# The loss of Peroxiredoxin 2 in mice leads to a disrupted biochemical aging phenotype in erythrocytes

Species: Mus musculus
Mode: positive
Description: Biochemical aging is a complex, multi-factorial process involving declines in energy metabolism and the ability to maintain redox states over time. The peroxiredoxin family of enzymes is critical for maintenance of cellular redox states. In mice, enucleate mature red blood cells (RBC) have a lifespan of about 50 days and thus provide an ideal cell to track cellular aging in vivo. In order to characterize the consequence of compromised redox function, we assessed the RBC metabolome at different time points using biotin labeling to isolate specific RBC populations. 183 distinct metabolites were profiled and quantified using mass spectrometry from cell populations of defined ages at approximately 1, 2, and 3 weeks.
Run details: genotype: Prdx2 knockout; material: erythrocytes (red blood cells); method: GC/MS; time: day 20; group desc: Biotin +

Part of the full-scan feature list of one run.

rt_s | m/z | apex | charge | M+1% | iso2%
646 | 281.2 | 1.4e5 | - | - | -
646 | 205.0 | 6.3e4 | - | - | -
646 | 265.0 | 6.1e4 | - | - | -
647 | 199.4 | 5.9e4 | - | - | -
647 | 243.2 | 6.6e4 | 1 | 26 | -
647 | 117.1 | 6.0e4 | - | - | -
650 | 131.5 | 6.6e4 | - | - | -
650 | 72.5 | 1.3e5 | - | - | -
651 | 206.3 | 1.1e5 | - | - | -
652 | 147.9 | 8.2e4 | - | - | -
652 | 96.7 | 6.9e4 | - | - | -
652 | 280.7 | 5.9e4 | - | - | -
652 | 74.3 | 8.1e4 | - | - | -
652 | 72.7 | 1.3e5 | - | - | -
653 | 209.2 | 8.5e4 | - | - | -
653 | 208.2 | 1.9e5 | - | - | -
654 | 146.5 | 1.0e5 | - | - | -
655 | 191.1 | 8.9e4 | - | - | -
656 | 299.2 | 7.4e4 | - | - | -
657 | 75.0 | 1.9e5 | - | - | -
657 | 72.6 | 8.5e4 | - | - | -
658 | 149.1 | 1.4e5 | - | - | -
658 | 133.0 | 9.2e4 | - | - | -
658 | 282.2 | 7.5e4 | - | - | -
658 | 77.3 | 6.2e4 | - | - | -
659 | 204.3 | 1.8e5 | - | - | -
659 | 205.2 | 7.3e4 | - | - | -
660 | 148.1 | 6.6e4 | - | - | -
661 | 190.8 | 8.4e4 | 1 | 20 | -
661 | 96.1 | 8.6e4 | - | - | -
662 | 148.1 | 7.5e4 | - | - | -
662 | 72.6 | 1.3e5 | - | - | -
662 | 208.2 | 1.3e5 | - | - | -
663 | 206.6 | 1.9e5 | - | - | -
663 | 66.1 | 6.2e4 | - | - | -
663 | 96.2 | 8.2e4 | - | - | -
664 | 147.1 | 2.3e5 | - | - | -
664 | 77.0 | 7.8e4 | - | - | -
664 | 206.6 | 1.8e5 | - | - | -
665 | 191.1 | 7.5e4 | - | - | -
665 | 221.2 | 7.0e4 | 1 | 18 | -
665 | 132.9 | 8.2e4 | - | - | -
666 | 96.8 | 1.1e5 | - | - | -
667 | 191.2 | 6.7e4 | - | - | -
667 | 217.1 | 2.0e5 | - | - | -
667 | 74.2 | 8.1e4 | - | - | -
668 | 76.3 | 7.9e4 | - | - | -
668 | 205.6 | 6.0e4 | - | - | -
669 | 96.1 | 7.3e4 | - | - | -
669 | 209.1 | 1.0e5 | - | - | -
669 | 191.0 | 7.0e4 | - | - | -
670 | 95.4 | 7.8e4 | - | - | -
671 | 206.6 | 1.8e5 | - | - | -
671 | 148.1 | 7.5e4 | - | - | -
672 | 76.3 | 5.8e4 | - | - | -
672 | 96.0 | 1.0e5 | - | - | -
672 | 77.0 | 8.2e4 | - | - | -
673 | 133.1 | 8.5e4 | - | - | -
673 | 191.0 | 5.8e4 | - | - | -
674 | 191.2 | 8.6e4 | - | - | -
675 | 93.1 | 6.1e4 | - | - | -
675 | 299.2 | 9.6e4 | 1 | 29 | -
676 | 193.0 | 7.9e4 | - | - | -
677 | 133.1 | 7.3e4 | - | - | -
678 | 93.1 | 6.4e4 | - | - | -
680 | 148.2 | 9.2e4 | - | - | -
681 | 299.2 | 1.5e5 | 1 | 27 | -
681 | 115.2 | 1.3e5 | - | - | -
681 | 133.1 | 1.6e5 | - | - | -
681 | 71.2 | 1.3e5 | - | - | -
681 | 144.1 | 1.1e5 | - | - | -
681 | 201.1 | 1.0e5 | 1 | 19 | -
681 | 61.1 | 9.5e4 | - | - | -
681 | 101.1 | 7.9e4 | - | - | -
681 | 84.0 | 6.9e4 | - | - | -
681 | 67.1 | 6.7e4 | - | - | -
681 | 283.1 | 5.8e4 | - | - | -
681 | 93.2 | 5.7e4 | - | - | -
681 | 57.1 | 2.0e5 | - | - | -
681 | 312.2 | 1.9e5 | - | - | -
681 | 56.2 | 1.5e5 | - | - | -
681 | 285.3 | 1.4e5 | - | - | -
681 | 70.2 | 1.0e5 | - | - | -
681 | 143.2 | 9.8e4 | - | - | -
681 | 269.4 | 9.5e4 | - | - | -
681 | 83.1 | 9.4e4 | - | - | -
681 | 97.0 | 9.3e4 | - | - | -
681 | 75.9 | 9.3e4 | - | - | -
681 | 311.2 | 9.0e4 | - | - | -
681 | 58.2 | 8.4e4 | - | - | -
681 | 96.0 | 7.6e4 | - | - | -
681 | 95.1 | 7.2e4 | - | - | -
681 | 328.3 | 7.1e4 | - | - | -
681 | 185.2 | 6.8e4 | - | - | -
681 | 98.2 | 6.6e4 | - | - | -
682 | 133.3 | 1.7e5 | - | - | -
684 | 281.1 | 1.0e5 | - | - | -
684 | 192.1 | 6.7e4 | - | - | -
685 | 72.6 | 1.3e5 | - | - | -
685 | 191.2 | 9.8e4 | - | - | -
